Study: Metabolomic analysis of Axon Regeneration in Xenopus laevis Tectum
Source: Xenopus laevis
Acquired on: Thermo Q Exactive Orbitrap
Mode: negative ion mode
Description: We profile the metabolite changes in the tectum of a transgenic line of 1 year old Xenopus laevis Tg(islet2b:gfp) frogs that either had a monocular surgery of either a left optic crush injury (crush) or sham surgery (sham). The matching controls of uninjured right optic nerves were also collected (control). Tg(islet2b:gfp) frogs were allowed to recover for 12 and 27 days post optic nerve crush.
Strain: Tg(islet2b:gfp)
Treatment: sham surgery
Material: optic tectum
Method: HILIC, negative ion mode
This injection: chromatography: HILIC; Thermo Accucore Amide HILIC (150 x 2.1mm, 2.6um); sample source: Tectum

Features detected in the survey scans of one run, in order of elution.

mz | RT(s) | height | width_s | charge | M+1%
102.956 | 182 | 4.0e3 | 4 | - | -
789.562 | 183 | 2.3e3 | 12 | - | -
273.827 | 184 | 2.0e3 | 21 | - | -
84.950 | 186 | 3.0e4 | 6 | - | -
422.231 | 186 | 4.9e3 | 6 | - | -
205.841 | 186 | 1.1e3 | 9 | - | -
255.822 | 187 | 3.5e4 | 7 | - | -
257.819 | 187 | 3.5e4 | 7 | - | -
193.815 | 187 | 3.5e4 | 6 | - | -
187.860 | 187 | 3.3e4 | 12 | - | -
189.858 | 187 | 2.5e4 | 10 | - | -
198.808 | 187 | 1.9e4 | 10 | - | -
170.870 | 187 | 1.5e4 | 8 | - | -
259.816 | 187 | 1.2e4 | 7 | - | -
158.846 | 187 | 1.2e4 | 4 | - | -
236.087 | 187 | 1.2e4 | 7 | - | -
381.160 | 187 | 1.1e4 | 8 | - | -
146.938 | 187 | 9.3e3 | 4 | - | -
241.758 | 187 | 9.1e3 | 7 | - | -
173.084 | 187 | 6.7e3 | 10 | - | -
166.832 | 187 | 6.3e3 | 6 | - | -
197.803 | 187 | 5.9e3 | 7 | - | -
181.036 | 187 | 5.7e3 | 5 | - | -
129.975 | 187 | 5.5e3 | 5 | - | -
298.097 | 187 | 4.9e3 | 10 | - | -
191.855 | 187 | 4.8e3 | 5 | - | -
138.859 | 187 | 4.5e3 | 10 | - | -
136.909 | 187 | 4.3e3 | 5 | - | -
236.096 | 187 | 3.9e3 | 8 | - | -
179.902 | 187 | 3.7e3 | 7 | - | -
259.050 | 187 | 3.7e3 | 13 | - | -
185.022 | 187 | 3.4e3 | 6 | - | -
192.928 | 187 | 3.1e3 | 14 | - | -
296.957 | 187 | 2.9e3 | 16 | - | -
185.865 | 187 | 2.5e3 | 10 | - | -
256.822 | 187 | 2.4e3 | 9 | - | -
187.106 | 187 | 2.3e3 | 8 | - | -
219.013 | 187 | 2.1e3 | 13 | - | -
118.930 | 187 | 2.0e3 | 12 | - | -
318.087 | 187 | 1.9e3 | 7 | - | -
131.035 | 187 | 1.7e3 | 7 | - | -
182.022 | 187 | 1.7e3 | 8 | - | -
201.122 | 187 | 1.7e3 | 5 | - | -
209.061 | 187 | 1.7e3 | 6 | - | -
368.084 | 187 | 1.7e3 | 28 | - | -
161.849 | 187 | 1.7e3 | 16 | - | -
167.931 | 187 | 1.5e3 | 14 | - | -
177.844 | 187 | 1.1e3 | 10 | - | -
178.977 | 188 | 3.6e4 | 9 | - | -
789.580 | 189 | 1.7e3 | 7 | - | -
188.897 | 189 | 1.4e3 | 9 | - | -
789.531 | 190 | 1.2e3 | 6 | - | -
187.861 | 191 | 1.4e4 | 10 | - | -
187.860 | 194 | 2.1e4 | 6 | - | -
135.030 | 194 | 1.9e4 | 7 | - | -
155.873 | 194 | 8.3e3 | 7 | - | -
123.901 | 194 | 8.0e3 | 7 | - | -
185.022 | 194 | 4.0e3 | 6 | - | -
248.925 | 194 | 2.6e3 | 12 | - | -
87.730 | 194 | 1.9e3 | 9 | - | -
128.877 | 194 | 1.8e3 | 7 | - | -
174.864 | 194 | 1.7e3 | 13 | - | -
194.924 | 194 | 1.6e3 | 8 | - | -
144.893 | 194 | 1.6e3 | 13 | - | -
224.077 | 194 | 1.5e3 | 14 | - | -
149.010 | 194 | 1.5e3 | 4 | - | -
84.950 | 195 | 3.9e4 | 4 | - | -
164.835 | 195 | 3.0e4 | 7 | - | -
186.001 | 195 | 1.3e4 | 5 | - | -
107.993 | 195 | 1.2e4 | 7 | - | -
265.019 | 195 | 5.5e3 | 6 | - | -
129.975 | 195 | 5.4e3 | 5 | - | -
187.002 | 195 | 5.2e3 | 14 | - | -
102.956 | 195 | 5.0e3 | 5 | - | -
264.935 | 195 | 4.2e3 | 5 | - | -
117.018 | 195 | 1.7e3 | 6 | - | -
307.961 | 195 | 1.4e3 | 17 | - | -
163.985 | 195 | 1.4e3 | 29 | - | -
90.990 | 195 | 1.2e3 | 6 | - | -
197.963 | 195 | 1.2e3 | 7 | - | -
190.928 | 196 | 3.3e4 | 7 | - | -
82.971 | 196 | 2.8e4 | 9 | - | -
180.972 | 196 | 2.3e4 | 5 | - | -
128.959 | 196 | 2.2e4 | 5 | - | -
234.987 | 196 | 1.7e4 | 6 | - | -
421.227 | 196 | 1.4e4 | 5 | 1 | 26
248.961 | 196 | 1.4e4 | 6 | - | -
214.022 | 196 | 1.3e4 | 5 | - | -
189.931 | 196 | 1.0e4 | 6 | - | -
137.008 | 196 | 9.8e3 | 4 | - | -
197.031 | 196 | 8.5e3 | 5 | - | -
105.018 | 196 | 8.2e3 | 5 | - | -
316.948 | 196 | 8.1e3 | 5 | - | -
236.985 | 196 | 5.7e3 | 13 | - | -
267.953 | 196 | 5.0e3 | 7 | - | -
196.947 | 196 | 4.4e3 | 6 | - | -
332.922 | 196 | 3.7e3 | 15 | - | -
88.003 | 196 | 3.3e3 | 6 | - | -
87.731 | 196 | 1.8e3 | 5 | - | -
293.090 | 196 | 1.7e3 | 4 | - | -
124.954 | 196 | 1.6e3 | 16 | - | -
245.989 | 196 | 1.5e3 | 13 | - | -
339.200 | 196 | 1.4e3 | 9 | - | -
148.006 | 197 | 3.0e4 | 7 | - | -
231.932 | 197 | 2.2e4 | 6 | - | -
136.861 | 197 | 2.0e4 | 7 | - | -
186.103 | 197 | 1.5e4 | 7 | - | -
214.135 | 197 | 1.5e4 | 7 | 1 | 15
200.119 | 197 | 1.3e4 | 7 | - | -
245.947 | 197 | 9.0e3 | 6 | - | -
173.084 | 197 | 8.7e3 | 7 | - | -
146.938 | 197 | 8.0e3 | 6 | - | -
178.815 | 197 | 5.2e3 | 6 | - | -
126.935 | 197 | 4.5e3 | 17 | - | -
176.817 | 197 | 3.8e3 | 16 | - | -
128.932 | 197 | 3.2e3 | 7 | - | -
157.871 | 197 | 2.6e3 | 13 | - | -
115.003 | 197 | 1.9e3 | 15 | - | -
146.965 | 197 | 1.8e3 | 7 | - | -
288.088 | 197 | 1.3e3 | 9 | - | -
252.109 | 197 | 1.3e3 | 17 | - | -
329.132 | 197 | 1.2e3 | 8 | - | -
337.082 | 197 | 1.1e3 | 8 | - | -
352.073 | 200 | 9.7e3 | 9 | - | -
193.815 | 201 | 6.5e3 | 4 | - | -
87.732 | 201 | 1.8e3 | 17 | - | -
68.994 | 203 | 1.2e4 | 7 | - | -
87.731 | 203 | 1.8e3 | 9 | - | -
789.573 | 203 | 1.6e3 | 42 | - | -
178.977 | 204 | 2.7e4 | 7 | - | -
87.730 | 204 | 1.6e3 | 29 | - | -
259.001 | 204 | 1.4e3 | 16 | - | -
208.987 | 205 | 2.2e3 | 35 | - | -
82.971 | 206 | 3.5e4 | 7 | - | -
107.993 | 206 | 1.3e4 | 7 | - | -
87.727 | 206 | 1.4e3 | 8 | - | -
189.857 | 208 | 3.6e4 | 3 | - | -
257.819 | 208 | 1.9e4 | 4 | - | -
186.001 | 208 | 1.5e4 | 6 | - | -
138.859 | 208 | 1.1e4 | 4 | - | -
144.991 | 208 | 1.0e4 | 6 | - | -
182.896 | 208 | 8.2e3 | 3 | - | -
135.970 | 208 | 8.2e3 | 7 | - | -
235.926 | 208 | 7.2e3 | 6 | - | -
328.128 | 208 | 5.2e3 | 16 | - | -
245.947 | 208 | 5.0e3 | 8 | - | -
164.004 | 208 | 4.0e3 | 7 | - | -
125.899 | 208 | 3.3e3 | 13 | - | -
321.103 | 208 | 3.2e3 | 7 | - | -
273.827 | 208 | 2.7e3 | 8 | - | -
203.844 | 208 | 1.9e3 | 22 | - | -
296.957 | 208 | 1.7e3 | 13 | - | -
182.899 | 208 | 1.7e3 | 18 | - | -
179.840 | 208 | 1.6e3 | 7 | - | -
267.848 | 208 | 1.5e3 | 21 | - | -
170.870 | 209 | 2.4e4 | 8 | - | -
180.899 | 209 | 2.4e4 | 13 | - | -
148.006 | 209 | 2.1e4 | 14 | - | -
248.961 | 209 | 2.1e4 | 4 | - | -
421.227 | 209 | 1.8e4 | 4 | - | -
193.815 | 209 | 1.8e4 | 5 | - | -
172.867 | 209 | 1.7e4 | 14 | - | -
214.135 | 209 | 1.1e4 | 13 | - | -
137.008 | 209 | 1.1e4 | 4 | - | -
146.938 | 209 | 1.1e4 | 8 | - | -
200.119 | 209 | 9.6e3 | 8 | - | -
316.948 | 209 | 9.0e3 | 4 | - | -
264.935 | 209 | 6.1e3 | 4 | - | -
176.817 | 209 | 5.9e3 | 12 | - | -
129.975 | 209 | 5.2e3 | 6 | - | -
136.909 | 209 | 5.1e3 | 7 | - | -
126.880 | 209 | 5.1e3 | 6 | - | -
157.872 | 209 | 4.6e3 | 6 | - | -
234.987 | 209 | 4.5e3 | 8 | - | -
192.928 | 209 | 4.2e3 | 9 | - | -
204.944 | 209 | 4.2e3 | 13 | - | -
249.942 | 209 | 3.8e3 | 8 | - | -
197.889 | 209 | 3.6e3 | 5 | - | -
197.031 | 209 | 3.6e3 | 14 | - | -
174.864 | 209 | 3.5e3 | 7 | - | -
126.935 | 209 | 3.4e3 | 14 | - | -
332.922 | 209 | 3.4e3 | 7 | - | -
267.953 | 209 | 2.9e3 | 7 | - | -
248.887 | 209 | 2.8e3 | 14 | - | -
325.185 | 209 | 2.7e3 | 29 | - | -
145.941 | 209 | 2.7e3 | 12 | - | -
452.923 | 209 | 2.6e3 | 9 | - | -
222.830 | 209 | 2.6e3 | 22 | - | -
400.910 | 209 | 2.4e3 | 21 | - | -
215.868 | 209 | 2.4e3 | 5 | - | -
225.897 | 209 | 2.0e3 | 13 | - | -
217.865 | 209 | 2.0e3 | 16 | - | -
144.893 | 209 | 1.9e3 | 17 | - | -
119.946 | 209 | 1.6e3 | 20 | - | -
195.050 | 209 | 1.4e3 | 9 | - | -
123.901 | 210 | 9.6e3 | 7 | - | -
142.896 | 210 | 4.9e3 | 19 | - | -
153.991 | 210 | 3.0e3 | 15 | - | -
197.802 | 210 | 2.4e3 | 8 | - | -
221.800 | 211 | 9.2e3 | 15 | - | -
172.083 | 211 | 3.0e3 | 5 | - | -
125.898 | 211 | 2.6e3 | 14 | - | -
275.824 | 211 | 2.3e3 | 15 | - | -
227.793 | 211 | 1.6e3 | 31 | - | -
91.876 | 211 | 1.4e3 | 42 | - | -
297.869 | 211 | 1.2e3 | 7 | - | -
178.977 | 212 | 2.6e4 | 9 | - | -
224.983 | 212 | 3.3e3 | 10 | - | -
206.789 | 212 | 1.1e3 | 18 | - | -
90.979 | 213 | 2.9e3 | 8 | - | -
157.862 | 213 | 2.5e3 | 16 | - | -
253.827 | 213 | 2.0e3 | 20 | - | -
167.836 | 215 | 4.0e3 | 20 | - | -
258.047 | 216 | 3.9e4 | 14 | 1 | 13
189.858 | 216 | 3.7e4 | 13 | - | -
193.815 | 216 | 3.4e4 | 9 | - | -
207.836 | 216 | 2.7e4 | 19 | - | -
198.808 | 216 | 1.5e4 | 12 | - | -
186.001 | 216 | 1.4e4 | 6 | - | -
236.087 | 216 | 1.1e4 | 14 | - | -
259.816 | 216 | 1.1e4 | 5 | - | -
135.970 | 216 | 9.6e3 | 9 | - | -
223.798 | 216 | 8.5e3 | 15 | - | -
179.902 | 216 | 7.8e3 | 16 | - | -
200.805 | 216 | 7.5e3 | 18 | - | -
384.936 | 216 | 7.0e3 | 10 | - | -
305.963 | 216 | 5.4e3 | 5 | - | -
298.097 | 216 | 4.0e3 | 13 | - | -
185.865 | 216 | 3.9e3 | 21 | - | -
270.065 | 216 | 3.6e3 | 16 | - | -
157.870 | 216 | 3.6e3 | 6 | - | -
159.869 | 216 | 3.3e3 | 5 | - | -
141.867 | 216 | 3.0e3 | 19 | - | -
382.164 | 216 | 3.0e3 | 9 | - | -
241.758 | 216 | 2.9e3 | 22 | - | -
232.109 | 216 | 2.8e3 | 8 | - | -
243.755 | 216 | 2.7e3 | 22 | - | -
87.733 | 216 | 2.4e3 | 5 | - | -
256.822 | 216 | 2.3e3 | 18 | - | -
258.819 | 216 | 2.2e3 | 8 | - | -
249.099 | 216 | 2.1e3 | 12 | - | -
159.844 | 216 | 2.1e3 | 12 | - | -
309.959 | 216 | 2.0e3 | 9 | - | -
345.184 | 216 | 1.9e3 | 10 | - | -
326.830 | 216 | 1.8e3 | 9 | - | -
159.859 | 216 | 1.7e3 | 15 | - | -
199.800 | 216 | 1.6e3 | 4 | - | -
143.864 | 216 | 1.4e3 | 9 | - | -
130.957 | 216 | 1.4e3 | 19 | - | -
300.031 | 216 | 1.4e3 | 10 | - | -
163.846 | 216 | 1.3e3 | 20 | - | -
179.841 | 216 | 1.2e3 | 8 | - | -
105.018 | 217 | 1.3e4 | 8 | - | -
209.833 | 217 | 8.7e3 | 19 | - | -
157.872 | 217 | 5.5e3 | 10 | - | -
155.970 | 217 | 4.1e3 | 4 | - | -
177.865 | 217 | 3.7e3 | 19 | - | -
214.880 | 217 | 3.6e3 | 22 | - | -
238.858 | 217 | 2.7e3 | 15 | - | -
224.827 | 217 | 2.5e3 | 13 | - | -
789.596 | 217 | 2.0e3 | 12 | - | -
117.018 | 217 | 1.9e3 | 18 | - | -
218.817 | 217 | 1.7e3 | 21 | - | -
211.805 | 217 | 1.2e3 | 15 | - | -
135.030 | 218 | 4.2e3 | 5 | - | -
252.109 | 219 | 1.5e3 | 8 | - | -
152.938 | 219 | 1.3e3 | 10 | - | -
128.959 | 222 | 2.2e4 | 6 | - | -
107.993 | 222 | 1.5e4 | 7 | - | -
144.991 | 222 | 1.0e4 | 20 | - | -
94.980 | 222 | 4.7e3 | 6 | - | -
118.013 | 222 | 4.4e3 | 13 | - | -
88.003 | 222 | 4.0e3 | 7 | - | -
130.956 | 222 | 3.4e3 | 8 | - | -
179.862 | 222 | 2.3e3 | 18 | - | -
98.906 | 222 | 1.6e3 | 40 | - | -
146.891 | 222 | 1.6e3 | 4 | - | -
171.831 | 222 | 1.4e3 | 16 | - | -
136.861 | 223 | 4.0e4 | 19 | - | -
255.822 | 223 | 2.8e4 | 4 | - | -
193.815 | 223 | 2.7e4 | 3 | - | -
205.839 | 223 | 2.6e4 | 19 | - | -
257.819 | 223 | 2.6e4 | 4 | - | -
158.846 | 223 | 2.5e4 | 4 | - | -
180.972 | 223 | 2.3e4 | 4 | - | -
138.859 | 223 | 2.0e4 | 5 | - | -
155.873 | 223 | 2.0e4 | 4 | - | -
186.103 | 223 | 1.1e4 | 4 | - | -
135.970 | 223 | 8.5e3 | 4 | - | -
161.842 | 223 | 8.0e3 | 4 | - | -
524.279 | 223 | 7.6e3 | 4 | - | -
178.815 | 223 | 6.9e3 | 4 | - | -
191.855 | 223 | 6.0e3 | 4 | - | -
102.956 | 223 | 5.8e3 | 9 | - | -
203.799 | 223 | 4.8e3 | 8 | - | -
225.796 | 223 | 4.5e3 | 4 | - | -
500.279 | 223 | 4.0e3 | 16 | - | -
169.833 | 223 | 3.7e3 | 17 | - | -
118.930 | 223 | 3.6e3 | 9 | - | -
219.855 | 223 | 3.5e3 | 5 | - | -
222.080 | 223 | 3.1e3 | 10 | - | -
144.894 | 223 | 2.7e3 | 14 | - | -
277.131 | 223 | 2.5e3 | 8 | - | -
104.953 | 223 | 2.5e3 | 14 | - | -
210.823 | 223 | 2.4e3 | 10 | - | -
311.169 | 223 | 2.3e3 | 21 | - | -
220.814 | 223 | 1.9e3 | 19 | - | -
268.076 | 223 | 1.8e3 | 15 | - | -
164.004 | 223 | 1.6e3 | 7 | - | -
204.791 | 223 | 1.6e3 | 6 | - | -
185.022 | 223 | 1.3e3 | 6 | - | -
635.787 | 223 | 1.1e3 | 6 | - | -
146.938 | 224 | 1.3e4 | 4 | - | -
223.798 | 224 | 9.4e3 | 7 | - | -
145.941 | 224 | 4.5e3 | 7 | - | -
188.933 | 224 | 4.2e3 | 17 | - | -
206.012 | 224 | 4.2e3 | 23 | - | -
307.961 | 224 | 3.9e3 | 8 | - | -
159.878 | 224 | 3.3e3 | 6 | - | -
172.091 | 224 | 3.3e3 | 7 | - | -
182.022 | 224 | 3.1e3 | 8 | - | -
239.760 | 224 | 3.1e3 | 7 | - | -
156.056 | 224 | 2.8e3 | 15 | - | -
114.016 | 224 | 2.7e3 | 18 | - | -
422.231 | 224 | 2.7e3 | 7 | - | -
87.731 | 224 | 2.4e3 | 6 | - | -
172.083 | 224 | 2.3e3 | 8 | - | -
191.930 | 224 | 2.2e3 | 20 | - | -
309.958 | 224 | 2.1e3 | 4 | - | -
159.844 | 224 | 1.9e3 | 6 | - | -
263.115 | 224 | 1.9e3 | 25 | - | -
240.855 | 224 | 1.8e3 | 6 | - | -
293.090 | 224 | 1.8e3 | 12 | - | -
219.845 | 224 | 1.5e3 | 8 | - | -
181.860 | 224 | 1.5e3 | 10 | - | -
335.862 | 224 | 1.2e3 | 10 | - | -
150.002 | 224 | 1.1e3 | 13 | - | -
87.730 | 225 | 1.4e3 | 22 | - | -
362.970 | 226 | 1.1e3 | 10 | - | -
160.843 | 227 | 1.7e4 | 6 | - | -
204.944 | 227 | 4.7e3 | 8 | - | -
245.947 | 227 | 4.2e3 | 7 | - | -
221.852 | 227 | 4.2e3 | 9 | - | -
128.877 | 227 | 3.6e3 | 7 | - | -
267.953 | 227 | 3.4e3 | 17 | - | -
134.046 | 227 | 2.7e3 | 6 | - | -
157.967 | 227 | 1.9e3 | 14 | - | -
178.904 | 227 | 1.8e3 | 29 | - | -
498.263 | 227 | 1.7e3 | 16 | - | -
168.875 | 227 | 1.6e3 | 16 | - | -
468.897 | 227 | 1.4e3 | 12 | - | -
339.200 | 227 | 1.2e3 | 9 | - | -
210.061 | 228 | 3.2e4 | 14 | - | -
231.932 | 228 | 1.4e4 | 4 | - | -
525.282 | 228 | 3.2e3 | 7 | - | -
232.932 | 228 | 1.7e3 | 28 | - | -
201.122 | 228 | 1.2e3 | 12 | - | -
87.728 | 229 | 1.5e3 | 18 | - | -
82.971 | 230 | 4.1e4 | 5 | - | -
107.993 | 230 | 1.2e4 | 8 | - | -
87.731 | 230 | 1.4e3 | 17 | - | -
158.990 | 232 | 4.2e4 | 7 | - | -
180.972 | 233 | 3.0e4 | 3 | - | -
128.959 | 233 | 2.3e4 | 4 | - | -
248.961 | 233 | 2.1e4 | 6 | - | -
148.006 | 233 | 1.8e4 | 7 | - | -
189.931 | 233 | 1.7e4 | 5 | - | -
257.819 | 233 | 1.6e4 | 3 | - | -
138.859 | 233 | 1.3e4 | 7 | - | -
231.932 | 233 | 1.2e4 | 5 | - | -
421.227 | 233 | 1.0e4 | 7 | 1 | 25
316.948 | 233 | 1.0e4 | 3 | - | -
166.832 | 233 | 9.9e3 | 7 | - | -
257.053 | 233 | 8.8e3 | 8 | - | -
105.018 | 233 | 8.7e3 | 4 | - | -
126.880 | 233 | 6.5e3 | 7 | - | -
135.030 | 233 | 5.7e3 | 3 | - | -
196.946 | 233 | 5.4e3 | 18 | - | -
102.956 | 233 | 5.3e3 | 3 | - | -
259.816 | 233 | 5.2e3 | 4 | - | -
566.347 | 233 | 3.0e3 | 9 | - | -
230.007 | 233 | 1.7e3 | 25 | - | -
556.318 | 233 | 1.7e3 | 10 | - | -
187.860 | 234 | 4.5e4 | 7 | - | -
136.861 | 234 | 2.9e4 | 6 | - | -
170.870 | 234 | 2.7e4 | 7 | - | -
180.899 | 234 | 2.4e4 | 7 | - | -
158.846 | 234 | 2.1e4 | 7 | - | -
172.867 | 234 | 1.7e4 | 7 | - | -
151.025 | 234 | 1.5e4 | 6 | - | -
255.822 | 234 | 1.2e4 | 6 | - | -
179.902 | 234 | 7.1e3 | 13 | - | -
123.901 | 234 | 6.7e3 | 6 | - | -
200.119 | 234 | 6.1e3 | 4 | - | -
204.944 | 234 | 5.6e3 | 6 | - | -
191.855 | 234 | 4.8e3 | 6 | - | -
225.796 | 234 | 4.6e3 | 6 | - | -
192.928 | 234 | 4.3e3 | 6 | - | -
157.872 | 234 | 4.2e3 | 5 | - | -
178.815 | 234 | 3.8e3 | 8 | - | -
